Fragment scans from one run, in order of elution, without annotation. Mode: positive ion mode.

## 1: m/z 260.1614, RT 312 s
m/z  intensidade
258.1534  83
230.1131  77
193.1589  117
189.0750  142
188.0694  120
186.0564  170
176.0674  148
175.0635  1000
174.0460  99
161.0349  89
159.0673  105
148.0736  68
147.0670  198
146.0638  83
130.0580  108
120.0383  86
118.0632  68
105.0355  96

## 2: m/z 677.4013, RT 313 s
m/z  intensidade
293.1270  129
275.1130  164
257.1082  127
250.1198  53
240.0988  116
239.0910  202
229.1568  71
217.1766  106
200.1695  59
199.1684  346
189.1479  147
189.0757  64
183.0650  94
181.1582  242
179.1425  290
171.1372  850
163.1473  276
162.1344  78
161.1323  342
154.1249  67
153.1258  1000
153.0598  118
152.1501  53
139.1122  83
137.1350  195
135.1149  344
129.1292  55
129.0538  90
125.0978  90
111.0440  85
109.1047  74
107.0886  56
105.0681  91
97.1015  69
93.0702  64
83.0553  94

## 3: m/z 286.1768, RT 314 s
m/z  intensidade
286.1798  1000
284.3369  60
284.1956  17
255.0838  13
247.1449  16
230.1131  13
216.0967  18
214.0869  39
207.0608  13
202.0845  87
201.0768  44
200.0706  92
199.1040  20
198.0931  14
189.0764  82
188.0685  42
187.0618  35
186.0552  603
184.0816  23
177.0753  14
176.0666  51
175.7884  13
175.0619  323
174.0575  42
172.0786  34
162.0557  21
159.0621  34
156.1068  17
154.0633  15
147.0674  44
146.0608  105

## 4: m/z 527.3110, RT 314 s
m/z  intensidade
527.3151  1000
409.1710  29
382.2571  73
381.2578  621
380.9235  27
359.1773  68
358.1907  96
357.1894  479
349.1514  29
335.1279  27
331.1836  43
313.1547  38
305.1396  33
299.1223  35
281.1247  71
257.1035  38
245.1255  37
227.0998  69
218.9958  37
212.1312  63
211.1296  442
203.0266  43
202.1103  34
185.0168  43
182.9935  43
179.0145  37
173.0022  29
170.0471  37
169.0428  32
158.9950  32
154.1142  30
145.0027  28
140.9860  35
114.9603  30
112.8718  39
73.0263  41

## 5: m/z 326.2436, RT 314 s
m/z  intensidade
324.2309  1000
289.1343  113
283.1395  48
275.9990  44
253.1431  49
245.0815  46
243.1727  42
239.1441  44
233.0328  62
227.0966  41
224.0755  49
214.1140  42
212.1060  56
210.0805  56
205.0388  42
200.1036  46
199.0941  145
198.0908  280
197.0815  95
190.0294  160
186.2239  53
186.0856  160
185.0834  93
184.0734  296
175.0624  93
174.0266  51
173.0745  139
172.0726  377
171.8389  41
168.0829  88
160.0703  187
159.0683  305
147.0593  62
145.0439  56
126.0335  48
121.0461  44

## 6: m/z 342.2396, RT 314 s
m/z  intensidade
342.2374  1000
326.2377  45
325.2369  170
324.2325  77
302.0873  62
300.2290  66
300.0744  49
268.1766  53
259.1209  55
252.2717  47
245.1132  64
244.1374  60
241.2284  43
240.1407  51
233.1009  66
231.1198  74
230.1175  45
229.1472  57
212.1084  62
203.0902  51
202.9903  60
201.1148  53
200.1014  223
198.0890  211
197.0318  55
190.0533  62
187.0860  68
183.1747  66
175.0588  74
173.0777  53
172.0795  85
162.0592  66
161.0754  70
159.0687  392
158.0560  45
135.1073  49

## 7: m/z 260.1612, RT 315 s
m/z  intensidade
258.1410  268
242.1401  112
189.0791  71
188.0762  290
187.0860  126
186.0545  201
182.0635  130
177.0669  119
176.0674  78
175.0589  1000
163.0716  149
162.0539  115
152.0558  130
147.0716  97
146.0606  93

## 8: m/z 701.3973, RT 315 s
m/z  intensidade
699.3911  419
644.1198  124
598.9960  171
555.3318  336
530.8667  157
529.2672  157
503.2387  442
489.0885  138
425.2231  138
410.2980  300
409.2923  1000
408.2646  124
407.2808  470
392.1644  138
386.2040  147
385.2151  147
357.1606  120
334.1252  226
321.1574  147
316.1106  124
315.1021  973
305.1305  147
263.0966  189
254.0668  152
239.1579  175
221.0380  115
211.1228  401
203.0175  175
197.1302  138
177.0075  120
171.0710  115
170.0554  124
169.0462  157
163.0553  115
129.0544  138
112.9802  152

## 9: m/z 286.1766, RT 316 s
m/z  intensidade
286.1808  1000
284.3374  72
284.1686  20
249.1413  15
248.1281  15
240.1310  14
226.0798  17
214.0873  21
213.1495  14
205.1211  15
203.0904  46
202.0867  55
201.0788  33
200.0730  45
196.0668  19
190.0886  18
189.0778  18
188.0705  122
187.0658  40
186.0549  357
183.0713  30
177.0840  15
176.0676  19
175.0628  369
174.0581  51
173.0779  15
172.0776  18
161.0483  22
159.0705  18
154.0628  15
152.0481  18
147.0596  15
146.0658  55
127.0590  14
120.0525  17
113.0074  19

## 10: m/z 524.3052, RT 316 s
m/z  intensidade
442.4958  81
433.2486  118
415.2321  183
409.1647  358
397.2270  108
382.2648  144
381.2567  1000
373.2186  183
357.1895  616
331.1517  116
329.1211  270
323.1379  228
317.1219  177
305.1247  201
288.1192  161
287.1113  106
263.1194  193
263.0546  191
251.0989  130
245.1009  266
245.0382  250
222.1104  85
221.0977  89
219.0214  116
211.1290  868
191.0193  94
187.0558  85
185.0157  89
182.9995  100
177.0077  128
171.1421  154
158.9970  122
153.1261  165
135.1223  81
116.9854  140
98.9778  79

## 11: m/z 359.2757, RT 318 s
m/z  intensidade
339.2018  45
319.1167  40
284.1815  38
279.1217  56
263.0145  48
251.0992  41
249.1033  33
172.1456  51
171.1327  204
167.0189  35
163.1452  31
154.1323  106
153.1274  1000
136.1201  53
135.1161  679
133.0999  46
125.1338  56
115.0631  41
111.1168  91
109.0983  88
107.0808  60
105.0488  88
101.0566  45
97.0624  104
95.0855  93
93.0625  118
83.0828  114
82.0709  35
80.0566  68
79.0539  75
69.0673  126

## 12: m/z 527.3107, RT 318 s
m/z  intensidade
415.2272  40
409.1721  97
397.2329  45
383.2664  43
382.2610  136
381.2619  1000
358.1890  98
357.1908  709
355.2112  42
331.1419  64
330.1275  40
317.1210  33
313.1037  40
305.1273  43
299.1187  57
287.1147  66
263.1209  98
263.0413  91
245.0963  72
229.1536  39
222.1107  42
221.1030  68
214.0908  35
213.1405  36
212.1323  115
211.1321  672
207.0246  43
187.0550  147
185.0831  43
170.0558  35
169.0477  99
158.9992  69
134.9966  32
124.9933  49
98.9763  46
85.0306  56

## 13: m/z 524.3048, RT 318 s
m/z  intensidade
415.2370  221
409.1729  254
397.2353  95
391.1720  101
381.2584  1000
358.1967  91
357.1892  998
349.1553  198
331.1348  161
329.1288  247
317.1230  214
313.1291  105
305.1190  111
287.1184  344
281.1309  97
269.1102  128
263.1165  266
263.0476  260
251.0891  101
245.1057  247
245.0335  334
221.1084  113
221.0357  181
211.1323  619
209.0841  231
205.0849  91
203.0928  200
203.0195  260
201.0070  183
187.0552  140
185.0085  82
177.0078  132
173.0110  95
169.0444  126
153.1277  134
71.0453  134

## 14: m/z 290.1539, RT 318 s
m/z  intensidade
288.1964  1000
287.1653  22
263.1119  48
256.1851  25
246.1020  57
245.1054  149
230.1137  23
227.0959  66
221.0991  49
212.1738  44
203.0617  60
190.0810  24
188.0693  89
186.0471  25
176.0727  51
175.0636  322
171.0214  34
159.0757  25
147.0686  34
146.0642  80
116.9856  25

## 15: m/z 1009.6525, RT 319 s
m/z  intensidade
360.2843  47
359.2762  119
342.2790  35
341.2685  145
323.2610  26
293.1233  111
275.1164  55
257.1057  49
239.0934  68
221.0788  23
201.0700  34
199.1693  35
190.1485  42
189.1498  357
172.1428  100
171.1383  1000
154.1295  121
153.1272  614
153.0552  22
147.0649  55
135.1187  78
129.0581  58

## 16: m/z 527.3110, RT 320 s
m/z  intensidade
527.3152  1000
415.2509  56
409.1902  87
391.1625  45
382.2643  89
381.2639  618
373.2257  79
358.1956  100
357.1879  960
329.1477  45
313.0991  38
305.1313  66
298.1460  41
278.1429  75
273.1479  60
270.1852  60
268.1669  40
261.1674  49
258.0248  58
245.1155  40
239.0560  60
229.1575  55
215.0245  60
214.1188  47
212.1296  143
211.1306  367
209.0841  47
197.0770  60
191.0304  56
187.0429  64
185.0172  45
181.0333  43
169.0433  55
161.0030  58
135.1151  36
71.0495  56

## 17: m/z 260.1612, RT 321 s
m/z  intensidade
233.0723  53
202.0816  87
201.0791  101
188.0696  166
186.0561  230
176.0662  112
175.0638  1000
161.0677  62
159.0677  62
158.0564  129
154.0671  76
147.0719  152
146.0643  87
133.0558  59
130.0657  84
104.0517  76

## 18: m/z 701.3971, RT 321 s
m/z  intensidade
699.3898  87
698.4604  83
620.1795  100
556.3547  139
555.3572  287
531.2747  231
504.2617  131
503.2468  418
461.2508  91
425.2242  91
422.3243  152
419.1994  91
411.3061  131
410.3139  117
409.2849  953
373.1396  144
357.2022  131
337.1505  139
334.1260  83
334.0136  57
333.1133  418
315.1084  1000
309.1528  139
301.1472  109
299.1263  91
287.1766  100
281.0667  109
263.0456  91
257.0326  117
256.1239  96
249.2845  135
229.0320  144
212.1367  83
187.0516  226
171.0547  109
169.0433  122

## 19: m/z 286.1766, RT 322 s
m/z  intensidade
284.3259  22
270.1642  36
253.7120  30
229.1092  25
228.1165  23
214.0863  28
212.0717  21
203.0816  35
202.0844  87
201.0862  47
200.0756  68
199.0900  23
198.0883  34
197.0860  20
196.0761  28
190.0833  48
188.0721  314
187.0577  160
186.0553  848
185.9370  30
185.1019  54
184.0809  45
181.0162  21
176.0681  81
175.2147  29
175.0617  1000
174.0564  116
172.0892  30
162.0561  32
160.0742  30
156.0753  29
147.0684  149
146.0621  98
130.0729  22
129.0717  31
118.0635  57

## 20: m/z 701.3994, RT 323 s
m/z  intensidade
613.0095  61
590.3242  68
555.3520  298
531.2815  148
503.2482  170
477.1253  54
435.0861  71
410.2921  220
409.2931  1000
409.1699  129
391.1741  90
371.1443  60
357.1820  74
333.1108  139
316.1178  162
315.1075  605
309.2312  54
305.1313  69
288.1928  54
273.1449  66
263.1179  109
263.0456  61
257.0939  58
245.1085  57
239.1524  132
227.0972  68
221.0386  79
211.1316  82
203.0307  113
185.0086  61
170.9881  50
169.0432  87
163.1452  54
149.0063  57
129.0572  50
85.0246  109

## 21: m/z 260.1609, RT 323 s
m/z  intensidade
260.1630  1000
258.1567  44
246.1044  35
240.0622  26
202.1290  22
200.0771  32
188.0744  69
186.0591  69
176.0659  220
175.0668  239
172.0733  20
159.0758  37
148.0769  68
147.0597  25
146.0600  28
129.0572  19
102.0394  28

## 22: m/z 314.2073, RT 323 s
m/z  intensidade
312.1950  346
296.3406  181
296.2010  133
286.0866  138
260.0664  154
244.0886  144
238.1206  154
231.1301  149
227.0300  160
225.0941  160
214.0815  112
203.0634  165
202.0796  186
200.0861  112
196.0761  176
189.0723  181
188.0689  559
187.0490  191
186.0610  271
185.1126  154
176.0679  181
175.0611  1000
174.0562  266
167.0215  85
159.0667  176
154.0196  149
153.0718  122
148.0663  154
147.0674  165
146.0531  324
135.0780  112
120.0457  197
119.0769  170
110.9973  170
91.0523  133

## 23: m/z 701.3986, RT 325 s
m/z  intensidade
701.4078  1000
571.3198  85
557.3512  31
556.3517  94
555.3474  268
539.2275  54
537.2241  73
531.2825  82
519.2082  37
503.2381  295
418.8599  33
411.2943  39
410.2943  86
409.2928  495
409.1700  57
345.1560  34
333.1129  62
316.1018  103
315.1031  651
306.1340  44
305.1249  70
273.1329  35
267.1239  33
263.0400  57
245.0427  68
211.1292  72
205.0450  39
203.0202  58
185.0141  50
184.0474  34
183.0629  30
170.9880  32
169.0452  61
167.0029  42
147.0656  38
86.0267  33

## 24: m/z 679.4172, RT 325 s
m/z  intensidade
369.2990  67
351.2816  34
293.1229  109
275.1111  117
257.1042  83
239.0922  142
218.1836  28
217.1826  57
217.0689  23
211.1008  24
201.0741  88
200.1746  65
199.1693  905
189.1469  56
182.1636  49
181.1588  726
172.1422  133
171.1382  854
171.0637  36
164.1523  65
163.1478  449
154.1298  53
153.1263  1000
153.0543  59
147.0647  65
136.1215  28
135.1174  207
129.0563  116
125.0927  34
111.0466  65
107.0837  31
96.0829  23
85.0278  57
83.0465  38
71.0465  24
69.0688  27

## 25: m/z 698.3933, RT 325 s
m/z  intensidade
648.7723  102
590.3704  120
589.3320  114
555.3497  390
538.2289  120
537.2177  117
503.2459  585
437.2424  96
413.1656  117
409.2942  1000
409.1648  270
401.1785  105
391.1646  141
317.1271  168
316.1146  138
315.1092  613
305.1289  120
299.1482  117
295.1925  102
263.0458  174
255.1288  177
245.0315  222
221.0354  156
217.1818  99
211.1288  246
203.0278  499
181.1533  105
179.0746  108
171.1355  162
169.0621  105
166.0564  96
158.9911  144
151.0674  105
147.0621  105
129.0512  210
85.0257  351

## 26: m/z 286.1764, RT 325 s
m/z  intensidade
284.3387  77
255.1352  43
214.0814  77
213.0846  67
210.0806  38
203.0906  40
202.0856  142
201.0790  45
200.0729  121
198.1073  47
189.0777  43
188.0708  638
187.0581  234
186.0557  1000
184.0794  67
183.1664  50
182.0552  61
177.0757  49
176.0676  106
175.2061  41
175.0632  963
174.0543  162
173.0948  41
172.0778  63
163.0638  43
160.0661  52
159.0596  110
158.0643  34
147.0712  43
146.0596  204
132.0504  52
130.0583  47
129.0499  74
128.0598  58
116.0498  54
98.9785  77

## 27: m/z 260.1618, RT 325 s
m/z  intensidade
258.1476  451
242.1505  189
224.1482  137
221.0290  176
202.0767  242
200.0860  209
190.0888  170
188.0729  157
186.0590  810
176.0667  340
175.0627  1000
174.0606  268
160.0903  216
147.0698  438
118.0635  261
104.0516  209

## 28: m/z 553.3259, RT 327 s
m/z  intensidade
553.3335  1000
551.6342  59
551.3597  126
550.6243  196
501.2012  124
441.2494  65
410.3152  94
409.7773  73
408.2808  196
407.2742  575
399.1505  56
385.2244  83
383.1964  91
358.1853  142
357.1892  839
339.1776  59
302.8745  62
289.1236  183
287.1760  94
271.1233  75
263.1174  81
254.1583  56
245.0251  81
239.1638  73
237.1473  148
228.1018  70
227.1447  81
220.1387  59
214.1277  54
212.1270  83
211.1320  519
203.0267  73
196.1917  62
187.0578  97
110.9770  81
84.0808  94

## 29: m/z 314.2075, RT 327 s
m/z  intensidade
314.2116  1000
312.3562  503
312.1923  140
297.3314  75
296.3321  224
296.1895  82
263.1277  46
251.0684  82
250.1401  53
245.1149  63
242.1143  80
229.8522  48
227.0871  58
224.1001  46
213.0843  58
212.0713  84
209.0560  65
202.0741  113
201.0787  65
200.0692  183
197.0855  60
190.0006  65
188.0708  142
187.0512  80
186.0622  164
183.0540  63
176.0722  111
175.0613  427
174.0568  75
170.0970  65
161.0511  65
147.0714  84
146.0552  72
128.9845  67
107.0440  65

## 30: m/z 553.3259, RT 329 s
m/z  intensidade
553.3340  1000
550.6412  248
449.3327  60
409.2921  288
408.2717  97
407.2786  567
407.0460  68
405.2220  63
385.2273  148
383.1908  83
373.1507  66
358.1873  217
357.1881  578
350.9224  88
323.1364  91
316.1168  71
313.0869  85
311.1050  71
298.3528  134
287.1109  120
284.1807  60
281.1158  77
275.1206  71
270.9183  77
263.1171  83
245.0249  63
244.1270  228
236.7448  68
229.1471  66
219.1372  100
211.1306  450
187.0597  80
185.0080  128
169.0510  74
116.9852  74
85.0244  77

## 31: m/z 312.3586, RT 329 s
m/z  intensidade
312.3620  1000
297.3311  21
296.3262  64
291.2950  33
269.1063  32
240.1010  23
226.0890  24
222.9944  18
214.0901  31
209.0190  20
202.0830  24
200.0626  29
199.0589  28
190.1322  18
189.0696  56
188.0626  39
186.0488  36
175.0651  83
174.0542  49
147.0670  23
146.0673  26
144.0142  26
142.9453  19

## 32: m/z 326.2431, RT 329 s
m/z  intensidade
326.2478  1000
324.2381  100
317.0865  34
291.1472  38
287.9864  36
273.1312  58
271.1160  97
259.1207  38
245.1346  38
240.1405  37
237.1176  38
236.1078  37
232.0897  42
227.0936  39
225.0455  43
212.1082  33
203.0293  42
198.0978  36
197.0943  41
196.9869  33
186.0874  93
185.0826  174
184.0735  250
180.0383  34
175.0269  39
173.0821  45
172.0449  107
168.0084  51
167.0349  41
159.0634  224
158.0559  34
153.0240  39
146.0253  36
145.0487  39
139.0024  51
137.0217  36

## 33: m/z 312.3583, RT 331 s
m/z  intensidade
310.3637  185
300.1518  185
299.0926  136
297.3254  154
296.3406  284
273.2105  154
272.2007  191
268.2707  130
263.1150  216
259.8911  167
242.0807  247
227.0638  173
225.1031  130
216.1002  185
214.0810  154
202.0741  167
200.0676  117
199.1131  148
188.0709  1000
186.0601  574
175.0616  580
172.0729  253
159.0593  185
158.0561  204
149.0112  154
147.0671  136
146.0625  333
143.9990  130
128.9555  191
118.0633  154

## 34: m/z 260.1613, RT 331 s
m/z  intensidade
260.1630  1000
258.1472  54
245.1149  58
212.1456  62
202.0651  75
200.9160  43
189.0820  54
188.0726  62
186.0507  135
176.0636  71
175.0612  504
174.0475  43
162.0558  58
159.0674  71
157.0480  52
149.0526  49
148.0737  118
147.0650  182
130.0654  82
128.0451  64

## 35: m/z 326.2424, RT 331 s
m/z  intensidade
326.2454  1000
309.1463  69
305.1261  93
281.1268  69
273.1386  115
267.1443  74
264.1237  93
263.1381  74
256.1438  74
255.1290  82
251.0987  93
248.1179  74
237.1160  107
233.0815  71
227.0992  107
221.0574  77
213.1175  110
211.0677  99
209.0837  74
190.0298  159
188.0726  93
185.0807  203
184.0747  319
179.0914  115
172.0483  104
168.0732  165
159.0674  330
155.0811  96
146.0324  82
142.9988  102
140.9785  69
135.1074  93
131.0048  71
129.0279  137
100.0338  88
86.0325  74

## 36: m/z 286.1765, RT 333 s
m/z  intensidade
286.1791  1000
284.3210  32
284.1920  26
270.1850  31
255.1657  26
245.1751  47
240.1410  25
215.0991  28
214.1093  34
212.1180  24
206.8961  44
202.0776  30
201.0812  82
200.0748  60
198.0874  43
196.0759  31
189.0791  140
188.0692  248
187.0560  85
186.0541  585
184.1078  30
177.0711  28
176.0678  203
175.0634  599
174.0548  99
172.0815  33
161.0352  32
159.9128  27
159.0643  28
158.0692  26
147.0710  39
146.0598  114
145.0490  26
133.0522  24
129.0571  36
118.0661  42

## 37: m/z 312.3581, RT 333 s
m/z  intensidade
312.3628  1000
297.1230  17
296.3384  71
283.1507  20
270.1850  17
263.1280  28
261.1569  16
257.1448  25
250.9778  25
216.1192  28
201.0789  26
199.0970  26
192.8759  27
192.0623  29
188.0707  73
186.0543  82
175.0620  103
174.0509  73
172.0732  47
170.0972  34
159.0595  31
133.0704  20

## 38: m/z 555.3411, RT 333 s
m/z  intensidade
553.3342  926
535.3231  164
411.2113  143
410.3015  178
409.2925  762
408.2843  94
407.2766  1000
388.7014  112
387.1948  84
385.2115  353
378.3012  105
369.0870  112
363.1110  91
357.1927  783
354.3224  98
333.1477  91
273.1371  91
270.2104  115
263.0350  140
245.0653  84
239.1585  101
222.1485  80
219.1471  101
219.0245  94
217.1325  87
212.1365  91
211.1305  448
207.0153  84
199.0594  84
196.0491  126
192.9644  91
187.0572  220
178.0354  108
169.0467  105
160.0096  105
145.0644  115

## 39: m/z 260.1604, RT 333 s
m/z  intensidade
260.1638  1000
221.0005  62
203.0996  49
188.0739  81
187.0602  37
186.0601  142
176.0668  46
175.1808  56
175.0617  301
172.0815  42
158.0563  72
147.0673  246
146.0592  65
119.0837  39

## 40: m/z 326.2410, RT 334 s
m/z  intensidade
324.2210  229
315.1549  352
305.1310  276
290.1219  267
289.1348  543
276.1477  257
273.1401  286
271.1346  219
257.0732  295
249.1434  276
247.1252  314
245.0997  276
236.0887  314
231.1396  324
230.1038  190
221.1098  219
213.1217  486
209.0747  229
207.0978  229
205.0391  209
203.0668  314
202.1016  343
199.0234  248
190.0254  276
189.0443  257
185.0831  591
184.0727  809
178.0269  305
177.0163  200
172.0678  1000
171.0296  219
168.0749  229
160.0741  238
159.0634  314
157.0162  238
98.0043  267

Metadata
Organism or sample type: Pseudomonas aeruginosa
Mass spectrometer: microTOF LC
Strain: PA14
Genotype: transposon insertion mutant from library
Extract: ethyl acetate/methanol
Data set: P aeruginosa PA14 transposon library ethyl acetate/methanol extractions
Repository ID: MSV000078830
